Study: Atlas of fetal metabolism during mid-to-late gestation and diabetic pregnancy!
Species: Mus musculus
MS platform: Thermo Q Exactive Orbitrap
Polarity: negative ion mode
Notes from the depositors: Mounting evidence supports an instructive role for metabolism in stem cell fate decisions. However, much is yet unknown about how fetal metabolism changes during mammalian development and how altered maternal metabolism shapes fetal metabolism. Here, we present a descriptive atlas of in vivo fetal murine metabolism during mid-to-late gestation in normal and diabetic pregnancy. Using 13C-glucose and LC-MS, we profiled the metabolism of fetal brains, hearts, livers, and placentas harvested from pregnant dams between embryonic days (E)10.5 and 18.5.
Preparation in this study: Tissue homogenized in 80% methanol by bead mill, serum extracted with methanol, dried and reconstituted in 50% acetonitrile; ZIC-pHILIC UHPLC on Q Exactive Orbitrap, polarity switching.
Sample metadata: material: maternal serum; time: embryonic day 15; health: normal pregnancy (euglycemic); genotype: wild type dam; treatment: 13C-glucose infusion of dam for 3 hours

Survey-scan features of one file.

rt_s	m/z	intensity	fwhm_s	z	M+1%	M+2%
279	99.006	2.2e4	19	-	-	-
279	184.096	2.2e4	31	-	-	-
283	306.056	3.7e5	22	1	12	-
283	264.108	1.4e5	32	-	-	-
283	149.044	1.4e5	19	-	-	-
283	256.066	9.7e4	19	-	-	-
283	308.072	9.5e4	19	-	-	-
283	218.085	9.4e4	32	-	-	-
283	200.102	6.3e4	31	-	-	-
283	339.121	3.1e4	28	-	-	-
283	171.076	2.4e4	38	-	-	-
283	142.994	2.3e4	16	-	-	-
286	217.081	2.3e5	35	-	-	-
286	130.070	1.7e5	35	-	-	-
286	259.067	1.0e5	22	-	-	-
286	220.091	9.7e4	32	-	-	-
286	131.044	7.5e4	35	-	-	-
286	181.035	7.1e4	25	-	-	-
286	219.088	7.0e4	35	-	-	-
286	293.109	6.4e4	19	-	-	-
286	213.011	5.5e4	18	-	-	-
286	150.015	4.8e4	22	-	-	-
286	128.018	2.3e4	25	-	-	-
289	130.081	1.1e5	31	-	-	-
289	300.119	8.2e4	25	-	-	-
289	201.112	8.0e4	41	-	-	-
289	280.077	5.7e4	19	-	-	-
289	176.055	5.5e4	34	-	-	-
289	444.196	4.0e4	28	-	-	-
289	182.974	3.6e4	50	-	-	-
289	242.050	3.1e4	21	-	-	-
289	124.983	3.0e4	31	-	-	-
289	231.097	2.8e4	35	-	-	-
292	273.075	2.0e5	21	-	-	-
292	179.066	7.4e4	21	-	-	-
292	310.095	5.2e4	34	1	35	-
292	251.031	4.7e4	18	-	-	-
292	236.051	4.3e4	22	-	-	-
292	101.979	4.0e4	18	-	-	-
292	123.987	3.1e4	21	-	-	-
292	339.925	2.9e4	18	-	-	-
292	373.090	1.9e4	12	-	-	-
295	250.067	5.9e5	21	1	24	26
295	156.011	2.9e5	28	-	-	-
295	157.015	1.2e5	24	-	-	-
295	112.022	1.1e5	28	-	-	-
295	158.018	5.7e4	24	-	-	-
295	253.077	5.5e4	18	-	-	-
295	233.020	5.3e4	18	-	-	-
295	342.121	4.7e4	21	-	-	-
295	283.132	4.0e4	25	-	-	-
295	113.025	3.4e4	21	-	-	-
295	134.081	3.3e4	21	-	-	-
295	260.113	2.5e4	40	-	-	-
295	236.952	2.5e4	24	-	-	-
295	187.096	2.4e4	18	-	-	-
295	192.087	2.1e4	18	-	-	-
295	212.058	1.9e4	22	-	-	-
298	235.952	2.4e5	31	-	-	-
298	190.081	2.2e5	25	-	-	-
298	267.072	1.6e5	28	-	-	-
298	153.029	9.9e4	25	-	-	-
298	188.035	7.9e4	21	-	-	-
298	191.084	7.1e4	25	-	-	-
298	218.044	5.2e4	28	-	-	-
298	100.039	4.0e4	47	-	-	-
298	272.049	3.8e4	15	-	-	-
298	232.024	3.5e4	18	-	-	-
298	131.008	3.5e4	18	-	-	-
298	94.969	3.1e4	170	-	-	-
298	244.030	2.8e4	21	-	-	-
298	175.023	2.4e4	18	-	-	-
298	209.053	2.4e4	24	-	-	-
298	341.118	2.1e4	15	-	-	-
298	169.060	1.9e4	18	-	-	-
301	144.028	4.8e5	22	1	16	9
301	288.059	1.3e5	18	-	-	-
301	266.062	6.1e4	18	-	-	-
301	322.007	5.9e4	15	-	-	-
301	225.075	5.6e4	24	-	-	-
301	209.040	5.4e4	22	-	-	-
301	231.022	4.6e4	15	-	-	-
301	127.050	4.3e4	28	-	-	-
301	148.036	3.7e4	12	-	-	-
301	374.114	3.6e4	12	-	-	-
301	406.196	3.4e4	15	-	-	-
301	269.040	3.3e4	15	-	-	-
301	147.995	3.1e4	12	-	-	-
301	284.143	2.8e4	28	-	-	-
301	342.142	2.7e4	15	-	-	-
301	241.107	2.4e4	37	-	-	-
301	189.086	2.2e4	21	-	-	-
301	185.117	2.1e4	34	-	-	-
301	174.059	1.9e4	18	-	-	-
304	225.063	4.5e5	18	1	13	-
304	320.160	4.1e5	15	1	17	-
304	414.168	3.1e5	15	1	20	-
304	126.018	2.0e5	22	1	14	-
304	317.099	1.4e5	25	1	11	-
304	206.045	1.2e5	176	-	-	-
304	524.249	9.4e4	12	-	-	-
304	241.037	6.5e4	18	-	-	-
304	377.046	6.1e4	12	-	-	-
304	265.056	5.7e4	18	-	-	-
304	279.093	5.6e4	12	-	-	-
304	236.003	5.0e4	31	-	-	-
304	278.123	4.7e4	34	-	-	-
304	137.023	4.0e4	34	-	-	-
304	204.078	3.7e4	18	-	-	-
304	148.061	3.4e4	18	-	-	-
304	436.150	3.3e4	12	-	-	-
304	217.101	3.3e4	15	-	-	-
304	182.951	2.8e4	28	-	-	-
307	189.039	5.1e5	18	1	8	-
307	429.152	2.2e5	15	-	-	-
307	254.014	1.8e5	15	-	-	-
307	407.170	1.6e5	12	-	-	-
307	216.097	1.2e5	15	-	-	-
307	203.066	9.2e4	25	-	-	-
307	203.050	9.2e4	22	-	-	-
307	283.077	8.5e4	15	-	-	-
307	203.091	8.3e4	22	-	-	-
307	203.111	7.4e4	18	-	-	-
307	305.069	5.7e4	22	-	-	-
307	203.089	5.4e4	22	-	-	-
307	176.001	5.1e4	22	-	-	-
307	284.061	4.4e4	15	-	-	-
307	182.011	3.7e4	22	-	-	-
307	182.056	3.1e4	22	-	-	-
307	372.969	2.9e4	15	-	-	-
307	329.101	2.1e4	12	-	-	-
307	495.116	2.0e4	12	-	-	-
307	158.125	1.9e4	106	-	-	-
310	425.108	2.9e5	16	1	16	-
310	387.116	2.5e5	12	1	33	-
310	102.054	2.4e5	46	-	-	-
310	380.987	1.5e5	16	-	-	-
310	298.955	1.2e5	15	-	-	-
310	145.060	9.9e4	28	-	-	-
310	183.030	9.3e4	25	-	-	-
310	284.014	9.1e4	12	-	-	-
310	346.089	9.0e4	13	-	-	-
310	313.070	9.0e4	12	-	-	-
310	403.110	8.0e4	13	-	-	-
310	116.049	7.3e4	25	-	-	-
310	125.005	7.1e4	19	-	-	-
310	316.115	6.9e4	28	-	-	-
310	124.974	6.1e4	12	-	-	-
310	416.142	6.1e4	13	-	-	-
310	142.990	5.8e4	19	-	-	-
310	124.952	5.7e4	22	-	-	-
310	204.079	5.4e4	19	-	-	-
310	230.102	4.3e4	31	-	-	-
310	124.994	2.9e4	16	-	-	-
313	221.065	5.5e5	25	-	-	-
313	126.903	3.3e5	19	-	-	-
313	222.068	2.5e5	28	-	-	-
313	224.075	2.3e5	28	-	-	-
313	389.084	2.2e5	16	-	-	-
313	223.072	2.1e5	25	-	-	-
313	227.086	2.0e5	25	-	-	-
313	136.039	1.8e5	25	-	-	-
313	344.073	1.7e5	16	-	-	-
313	80.973	1.5e5	9	-	-	-
313	421.110	1.2e5	16	-	-	-
313	130.049	9.7e4	34	-	-	-
313	203.157	8.5e4	19	-	-	-
313	390.078	7.7e4	37	-	-	-
313	346.080	6.6e4	16	-	-	-
313	423.116	6.2e4	13	-	-	-
313	422.113	5.9e4	13	-	-	-
313	336.078	5.2e4	25	-	-	-
313	441.081	4.8e4	13	-	-	-
313	142.064	4.8e4	19	-	-	-
313	125.989	4.7e4	22	-	-	-
313	437.167	4.3e4	13	-	-	-
313	185.026	4.2e4	128	-	-	-
313	241.216	3.2e4	125	-	-	-
313	94.991	2.2e4	59	-	-	-
317	347.016	1.6e5	22	-	-	-
317	182.971	8.9e4	141	-	-	-
317	137.034	8.4e4	34	-	-	-
317	225.079	7.9e4	25	-	-	-
317	157.060	7.2e4	28	-	-	-
317	121.049	5.3e4	25	-	-	-
317	162.054	4.8e4	31	-	-	-
317	422.141	4.5e4	34	-	-	-
317	536.126	4.2e4	15	-	-	-
317	154.049	4.1e4	28	-	-	-
317	182.946	3.8e4	56	-	-	-
317	132.101	3.3e4	28	-	-	-
320	303.010	3.6e5	43	-	-	-
320	80.973	3.4e5	9	-	-	-
320	249.006	2.1e5	25	-	-	-
320	199.074	1.9e5	31	-	-	-
320	547.060	1.5e5	22	-	-	-
320	403.012	1.1e5	15	-	-	-
320	389.047	1.1e5	34	-	-	-
320	716.203	8.0e4	15	-	-	-
320	302.014	8.0e4	43	-	-	-
320	398.970	6.9e4	15	-	-	-
320	102.018	6.8e4	55	-	-	-
320	124.975	6.5e4	12	-	-	-
320	167.033	6.1e4	22	-	-	-
320	323.019	5.5e4	25	-	-	-
320	326.948	4.8e4	12	-	-	-
320	182.928	3.7e4	28	-	-	-
320	769.085	2.7e4	12	-	-	-
320	158.044	2.6e4	31	-	-	-
320	387.105	2.5e4	12	-	-	-
323	477.058	3.7e5	22	1	14	-
323	75.007	3.1e5	37	-	-	-
323	610.167	2.6e5	28	1	23	-
323	398.872	1.9e5	22	-	-	-
323	225.033	1.9e5	37	-	-	-
323	259.129	1.7e5	34	-	-	-
323	203.029	1.5e5	15	-	-	-
323	459.047	1.4e5	22	-	-	-
323	629.093	1.4e5	28	1	18	-
323	78.957	1.2e5	22	-	-	-
323	632.170	9.8e4	113	1	48	-
323	298.962	8.0e4	28	-	-	-
323	293.113	6.5e4	28	-	-	-
323	182.980	5.2e4	34	-	-	-
323	277.014	4.7e4	28	-	-	-
323	497.057	3.5e4	22	-	-	-
323	202.531	3.5e4	19	-	-	-
323	859.106	3.1e4	12	-	-	-
323	102.037	2.7e4	135	-	-	-
323	123.900	1.7e4	21	-	-	-
326	199.028	5.4e5	25	-	-	-
326	317.017	3.8e5	25	1	14	-
326	599.125	3.3e5	19	1	17	-
326	406.070	3.3e5	25	-	-	-
326	199.024	3.2e5	31	-	-	-
326	607.110	3.2e5	19	1	21	-
326	821.151	2.3e5	19	1	24	-
326	187.059	1.3e5	34	-	-	-
326	122.974	1.2e5	72	-	-	-
326	437.036	1.1e5	37	-	-	-
326	99.771	1.0e5	22	-	-	-
326	182.954	9.3e4	55	-	-	-
326	606.114	9.0e4	19	-	-	-
326	829.137	8.5e4	22	-	-	-
326	832.193	8.0e4	25	-	-	-
326	502.058	7.4e4	31	-	-	-
326	810.211	7.1e4	19	-	-	-
326	99.007	6.8e4	22	-	-	-
326	224.036	6.4e4	31	-	-	-
326	398.983	5.2e4	22	-	-	-
326	376.066	5.0e4	28	-	-	-
326	254.571	4.9e4	22	-	-	-
326	155.045	4.7e4	50	-	-	-
326	197.080	4.2e4	34	-	-	-
326	206.065	3.6e4	25	-	-	-
326	151.015	3.6e4	25	-	-	-
326	220.145	2.8e4	53	-	-	-
326	424.081	2.4e4	12	-	-	-
326	164.953	1.9e4	49	-	-	-
329	410.123	4.9e5	43	1	14	-
329	242.077	4.3e5	25	1	11	-
329	399.052	3.1e5	25	1	12	-
329	146.080	1.4e5	28	-	-	-
329	637.080	1.2e5	25	-	-	-
329	843.133	1.1e5	25	-	-	-
329	425.077	1.0e5	25	-	-	-
329	199.096	8.5e4	49	-	-	-
329	371.090	6.5e4	31	-	-	-
329	485.044	4.6e4	15	-	-	-
329	628.096	4.2e4	22	-	-	-
329	79.965	2.7e4	19	-	-	-
329	152.070	2.3e4	59	-	-	-
332	199.109	5.6e5	18	-	-	-
332	198.960	4.2e5	22	1	7	-
332	363.104	2.7e5	31	1	15	-
332	503.054	2.5e5	28	1	16	-
332	399.288	1.5e5	15	-	-	-
332	643.089	1.3e5	34	1	19	-
332	182.895	1.0e5	40	-	-	-
332	191.009	8.5e4	18	-	-	-
332	116.056	7.0e4	25	-	-	-
332	398.052	6.5e4	19	-	-	-
332	190.947	5.5e4	12	-	-	-
332	116.065	5.0e4	19	-	-	-
332	129.001	4.7e4	21	-	-	-
332	301.027	4.0e4	22	-	-	-
332	510.148	3.8e4	22	-	-	-
332	184.951	3.4e4	62	-	-	-
332	385.086	3.4e4	21	-	-	-
332	433.019	3.4e4	12	-	-	-
332	163.114	3.3e4	25	-	-	-
332	659.062	3.1e4	25	-	-	-
332	129.037	3.0e4	79	-	-	-
332	851.118	2.9e4	22	-	-	-
332	828.140	2.6e4	12	-	-	-
332	249.148	2.6e4	141	-	-	-
332	865.115	2.4e4	15	-	-	-
332	223.060	2.1e4	15	-	-	-
335	173.055	4.8e5	31	1	14	-
335	171.065	3.0e5	34	1	11	-
335	85.028	2.3e5	34	-	-	-
335	187.096	1.1e5	28	-	-	-
335	182.954	9.0e4	81	-	-	-
335	391.031	7.5e4	16	-	-	-
335	297.013	6.3e4	40	-	-	-
335	129.033	4.1e4	25	-	-	-
335	182.996	3.9e4	65	-	-	-
335	257.038	3.5e4	22	-	-	-
335	854.175	3.4e4	21	-	-	-
335	94.991	3.2e4	63	-	-	-
335	510.043	3.0e4	34	-	-	-
335	437.167	3.0e4	15	-	-	-
335	155.106	2.9e4	59	-	-	-
335	94.981	2.5e4	53	-	-	-
335	459.018	2.2e4	25	-	-	-
335	107.049	1.6e4	25	-	-	-
338	221.018	5.7e5	40	1	6	-
338	373.100	1.5e5	19	1	19	-
338	95.979	1.4e5	831	-	-	-
338	99.007	1.3e5	25	-	-	-
338	194.028	1.2e5	31	-	-	-
338	443.044	1.1e5	28	-	-	-
338	191.088	8.6e4	22	-	-	-
338	191.010	8.4e4	22	-	-	-
338	632.148	8.3e4	37	-	-	-
338	429.048	7.9e4	40	-	-	-
338	213.048	5.3e4	28	-	-	-
338	511.040	5.2e4	34	-	-	-
338	363.073	5.2e4	15	-	-	-
338	369.059	4.3e4	25	-	-	-
338	413.044	4.2e4	19	-	-	-
338	197.038	4.1e4	25	-	-	-
338	127.075	3.7e4	53	-	-	-
338	581.031	3.5e4	34	-	-	-
338	152.985	3.5e4	22	-	-	-
338	191.054	3.3e4	19	-	-	-
338	185.042	3.2e4	31	-	-	-
338	603.012	3.2e4	15	-	-	-
338	127.038	2.8e4	59	-	-	-
338	261.004	2.7e4	19	-	-	-
338	441.081	2.3e4	12	-	-	-
338	519.039	2.3e4	21	-	-	-
338	226.107	2.3e4	60	-	-	-
338	83.012	2.1e4	31	-	-	-
338	171.040	2.0e4	53	-	-	-
338	267.050	1.9e4	15	-	-	-
341	128.070	2.2e5	25	-	-	-
341	420.126	1.6e5	25	1	17	-
341	380.987	1.4e5	28	-	-	-
341	265.008	1.1e5	43	-	-	-
341	115.002	8.6e4	34	-	-	-
341	435.087	8.2e4	22	-	-	-
341	373.052	7.9e4	19	-	-	-
341	116.038	6.8e4	19	-	-	-
341	191.027	6.7e4	22	-	-	-
341	261.011	6.6e4	25	-	-	-
341	236.992	6.0e4	40	-	-	-
341	190.950	5.8e4	28	-	-	-
341	381.080	5.8e4	22	-	-	-
341	116.073	5.7e4	19	-	-	-
341	465.086	5.7e4	22	-	-	-
341	379.099	5.5e4	22	-	-	-
341	353.039	5.2e4	15	-	-	-
341	277.023	5.0e4	19	-	-	-
341	451.091	4.2e4	15	-	-	-
341	131.070	3.0e4	119	-	-	-
341	185.080	3.0e4	125	-	-	-
341	143.045	2.8e4	25	-	-	-
341	144.065	2.5e4	78	-	-	-
341	514.096	2.3e4	19	-	-	-
341	569.162	2.0e4	22	-	-	-
344	373.001	5.8e5	28	1	10	-
344	294.992	5.4e5	28	1	7	4
344	152.994	3.4e5	28	-	-	-
344	433.121	1.4e5	22	1	22	-
344	293.996	1.3e5	28	-	-	-
344	343.051	1.1e5	19	-	-	-
344	96.976	1.0e5	251	-	-	-
344	116.083	9.5e4	25	-	-	-
344	215.055	9.2e4	34	-	-	-
344	388.080	8.2e4	22	-	-	-
344	450.978	6.7e4	22	-	-	-
344	265.043	6.0e4	22	-	-	-
344	379.991	4.6e4	25	-	-	-
344	181.035	3.5e4	25	-	-	-
344	117.066	3.1e4	37	-	-	-
344	116.053	3.1e4	15	-	-	-
344	326.982	2.9e4	12	-	-	-
344	286.990	2.6e4	19	-	-	-
344	318.995	2.5e4	19	-	-	-
344	227.091	1.7e4	54	-	-	-
347	372.969	2.2e5	25	1	18	-
347	480.138	1.3e5	25	1	17	-
347	239.565	1.2e5	28	2	16	-
347	199.007	1.2e5	19	-	-	-
347	182.956	7.7e4	28	-	-	-
347	233.077	6.0e4	25	-	-	-
347	122.966	5.9e4	22	-	-	-
347	197.011	4.4e4	25	-	-	-
347	213.000	3.9e4	16	-	-	-
